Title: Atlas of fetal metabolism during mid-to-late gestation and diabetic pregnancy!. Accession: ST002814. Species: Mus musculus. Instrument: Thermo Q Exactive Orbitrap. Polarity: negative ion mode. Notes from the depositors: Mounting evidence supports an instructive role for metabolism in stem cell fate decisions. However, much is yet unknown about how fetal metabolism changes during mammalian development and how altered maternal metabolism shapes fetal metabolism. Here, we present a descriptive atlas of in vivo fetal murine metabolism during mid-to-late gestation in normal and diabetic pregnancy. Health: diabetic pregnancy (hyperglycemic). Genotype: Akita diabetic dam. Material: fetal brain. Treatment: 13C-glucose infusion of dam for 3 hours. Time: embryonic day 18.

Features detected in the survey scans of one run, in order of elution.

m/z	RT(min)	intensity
844.7204	16.54	7.1e4
877.7046	16.54	6.3e4
707.7664	16.54	6.1e4
897.7042	16.54	5.8e4
580.3106	16.54	4.7e4
760.7494	16.54	4.7e4
852.7106	16.54	4.4e4
666.2795	16.54	4.1e4
758.7489	16.54	3.9e4
590.8142	16.54	3.7e4
178.9744	16.54	3.7e4
100.9783	16.54	2.9e4
91.6376	16.54	2.1e4
157.0859	16.54	2.1e4
100.9568	16.60	1.7e5
122.9808	16.60	1.5e5
673.7639	16.60	1.1e5
726.7460	16.60	1.0e5
277.9242	16.60	1.0e5
122.9293	16.60	1.0e5
378.8852	16.60	8.9e4
746.7430	16.60	8.6e4
567.7999	16.60	8.2e4
693.7594	16.60	7.3e4
662.7721	16.60	7.1e4
640.7769	16.60	7.0e4
779.7279	16.60	6.7e4
356.9031	16.60	6.1e4
160.9635	16.60	5.6e4
832.7109	16.60	5.6e4
609.7884	16.60	5.1e4
799.7253	16.60	5.0e4
246.9419	16.60	4.9e4
715.7533	16.60	4.5e4
768.7352	16.60	4.5e4
100.9717	16.60	4.4e4
140.9946	16.60	4.1e4
821.7168	16.60	4.1e4
188.9083	16.60	3.6e4
184.9870	16.60	3.6e4
140.9324	16.60	3.5e4
144.9930	16.60	3.3e4
905.6915	16.60	3.2e4
228.9569	16.60	3.1e4
164.9769	16.60	2.8e4
359.8910	16.60	2.4e4
534.8138	16.60	2.2e4
204.9697	16.60	2.1e4
293.9192	16.60	2.1e4
228.8922	16.60	1.8e4
100.9955	16.66	2.3e5
375.8682	16.66	2.2e5
96.9868	16.66	1.9e5
101.0110	16.66	1.7e5
840.6974	16.66	1.6e5
101.9875	16.66	1.5e5
200.9564	16.66	1.3e5
134.9842	16.66	1.3e5
102.9885	16.66	1.3e5
100.0002	16.66	1.2e5
620.7817	16.66	1.1e5
734.7331	16.66	1.1e5
946.6623	16.66	1.0e5
100.9877	16.66	1.0e5
124.0002	16.66	7.5e4
461.8363	16.66	7.4e4
268.9239	16.66	7.2e4
587.7952	16.66	7.2e4
237.9315	16.66	6.0e4
147.9615	16.66	5.9e4
187.9542	16.66	5.8e4
100.9979	16.66	4.4e4
100.9888	16.66	4.2e4
165.9721	16.66	4.0e4
704.7650	16.66	4.0e4
143.0312	16.66	3.9e4
253.9264	16.66	3.3e4
84.9893	16.66	3.3e4
651.7795	16.66	2.8e4
874.6990	16.66	2.6e4
183.0244	16.66	2.1e4
131.9665	16.66	1.9e4
168.9717	16.66	1.8e4
456.8334	16.71	2.4e5
628.7689	16.71	2.1e5
522.8048	16.71	1.7e5
363.8591	16.71	1.1e5
383.8553	16.71	8.8e4
500.8237	16.71	8.8e4
100.9871	16.71	8.1e4
562.7972	16.71	8.1e4
394.8591	16.71	5.9e4
595.7829	16.71	5.3e4
188.9112	16.71	5.3e4
122.9700	16.71	4.8e4
189.0068	16.71	4.5e4
166.9327	16.71	3.6e4
100.9698	16.71	3.6e4
81.9896	16.71	3.4e4
114.9999	16.71	3.0e4
167.0135	16.71	3.0e4
99.0413	16.71	2.7e4
100.9904	16.71	2.6e4
145.0207	16.71	2.6e4
93.0332	16.71	2.1e4
100.9730	16.77	1.9e5
538.7786	16.77	1.7e5
100.9579	16.77	1.6e5
472.8072	16.77	1.4e5
100.9944	16.77	1.2e5
644.7429	16.77	1.1e5
122.9509	16.77	1.0e5
182.9877	16.77	9.6e4
122.9309	16.77	8.7e4
328.8875	16.77	7.6e4
82.9734	16.77	7.3e4
372.8770	16.77	6.9e4
312.8746	16.77	5.8e4
253.9055	16.77	3.4e4
140.9576	16.77	2.9e4
249.1490	16.77	1.9e4
158.1255	16.77	1.8e4
222.9229	16.83	1.8e5
178.9329	16.83	1.5e5
187.9333	16.83	1.2e5
388.8513	16.83	9.4e4
328.8486	16.83	9.1e4
266.9131	16.83	7.9e4
138.9222	16.83	6.8e4
116.9531	16.83	6.5e4
138.9843	16.83	6.1e4
344.8613	16.83	4.7e4
156.9071	16.83	3.3e4
464.7625	16.88	2.4e5
262.8775	16.88	1.7e5
426.8067	16.88	1.1e5
564.7188	16.88	9.3e4
548.7445	16.88	8.4e4
466.7605	16.88	7.4e4
182.9562	16.88	6.3e4
384.8149	16.88	6.3e4
504.7544	16.88	6.1e4
216.9300	16.88	5.9e4
306.8669	16.88	5.6e4
520.7272	16.88	4.9e4
182.9032	16.88	4.4e4
366.8689	16.88	4.2e4
163.9355	16.88	3.2e4
180.9509	16.88	2.2e4
116.9716	16.94	2.5e5
398.7910	16.94	2.1e5
238.8969	16.94	2.1e5
161.9563	16.94	1.9e5
404.8249	16.94	1.7e5
442.7811	16.94	1.3e5
344.8224	16.94	1.3e5
244.9311	16.94	1.2e5
158.9489	16.94	6.9e4
203.9074	16.94	5.9e4
138.9827	16.94	5.5e4
360.8353	16.94	4.5e4
220.9733	16.94	4.3e4
269.8796	16.94	4.2e4
220.8520	16.94	3.6e4
604.7364	16.94	3.4e4
406.8228	16.94	3.1e4
536.7026	16.94	3.0e4
480.7366	17.00	1.9e5
422.7971	17.00	1.1e5
580.6930	17.00	9.6e4
161.0020	17.00	9.6e4
72.9847	17.00	9.2e4
285.8535	17.00	8.2e4
138.9577	17.00	7.5e4
98.9471	17.00	7.3e4
116.9755	17.00	7.3e4
482.7347	17.00	7.0e4
400.7890	17.00	6.1e4
542.7368	17.00	6.0e4
504.7811	17.00	6.0e4
618.6480	17.00	5.9e4
198.9777	17.00	5.6e4
284.8851	17.00	5.3e4
376.8092	17.00	4.8e4
154.9649	17.00	4.8e4
72.9662	17.00	4.7e4
116.9654	17.00	4.6e4
236.9562	17.00	4.3e4
182.9959	17.00	4.3e4
196.9249	17.00	4.1e4
500.7456	17.00	3.4e4
185.0273	17.00	2.9e4
544.7348	17.00	2.9e4
569.7006	17.00	2.8e4
134.9242	17.00	2.7e4
160.9761	17.00	2.6e4
140.0182	17.00	2.6e4
96.0095	17.00	2.5e4
682.6469	17.00	2.5e4
224.8827	17.00	2.4e4
